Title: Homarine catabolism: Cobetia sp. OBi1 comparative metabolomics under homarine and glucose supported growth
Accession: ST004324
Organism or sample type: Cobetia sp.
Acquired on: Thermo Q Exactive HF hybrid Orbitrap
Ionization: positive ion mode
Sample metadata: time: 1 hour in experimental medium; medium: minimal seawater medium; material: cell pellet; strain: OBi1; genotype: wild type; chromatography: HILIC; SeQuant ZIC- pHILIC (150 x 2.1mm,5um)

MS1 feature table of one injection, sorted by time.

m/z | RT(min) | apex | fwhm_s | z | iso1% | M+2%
300.192 | 2.25 | 2.1e4 | 5 | - | - | -
245.139 | 2.25 | 2.1e4 | 5 | - | - | -
227.175 | 2.25 | 2.1e4 | 6 | - | - | -
463.230 | 2.25 | 2.0e4 | 7 | - | - | -
256.166 | 2.25 | 1.9e4 | 8 | - | - | -
274.176 | 2.25 | 1.7e4 | 5 | - | - | -
198.053 | 2.25 | 1.6e4 | 4 | - | - | -
232.155 | 2.25 | 1.5e4 | 10 | - | - | -
182.093 | 2.25 | 1.4e4 | 4 | - | - | -
199.049 | 2.25 | 1.3e4 | 152 | - | - | -
326.208 | 2.25 | 1.3e4 | 5 | - | - | -
316.285 | 2.25 | 1.3e4 | 12 | - | - | -
227.128 | 2.25 | 1.1e4 | 4 | - | - | -
330.203 | 2.25 | 9.9e3 | 5 | - | - | -
342.203 | 2.25 | 9.9e3 | 5 | - | - | -
267.145 | 2.27 | 8.7e4 | 5 | - | - | -
152.071 | 2.27 | 6.6e4 | 4 | - | - | -
301.121 | 2.27 | 6.0e4 | 4 | - | - | -
280.176 | 2.27 | 5.6e4 | 3 | - | - | -
328.165 | 2.27 | 4.9e4 | 4 | - | - | -
203.139 | 2.27 | 4.2e4 | 6 | - | - | -
233.150 | 2.27 | 4.0e4 | 4 | - | - | -
124.076 | 2.27 | 3.9e4 | 8 | - | - | -
213.074 | 2.27 | 3.8e4 | 4 | - | - | -
217.107 | 2.27 | 3.8e4 | 7 | - | - | -
89.060 | 2.27 | 3.7e4 | 6 | - | - | -
110.061 | 2.27 | 3.7e4 | 10 | - | - | -
166.086 | 2.27 | 3.4e4 | 4 | - | - | -
286.176 | 2.27 | 3.4e4 | 5 | - | - | -
210.112 | 2.27 | 3.3e4 | 5 | - | - | -
116.071 | 2.27 | 2.8e4 | 7 | - | - | -
296.135 | 2.27 | 2.7e4 | 4 | - | - | -
243.080 | 2.27 | 2.4e4 | 4 | - | - | -
184.133 | 2.27 | 2.3e4 | 3 | - | - | -
187.144 | 2.27 | 2.0e4 | 4 | - | - | -
228.123 | 2.27 | 2.0e4 | 6 | - | - | -
259.075 | 2.27 | 1.9e4 | 8 | - | - | -
244.264 | 2.27 | 1.9e4 | 143 | - | - | -
223.108 | 2.27 | 1.9e4 | 4 | - | - | -
249.135 | 2.27 | 1.8e4 | 6 | - | - | -
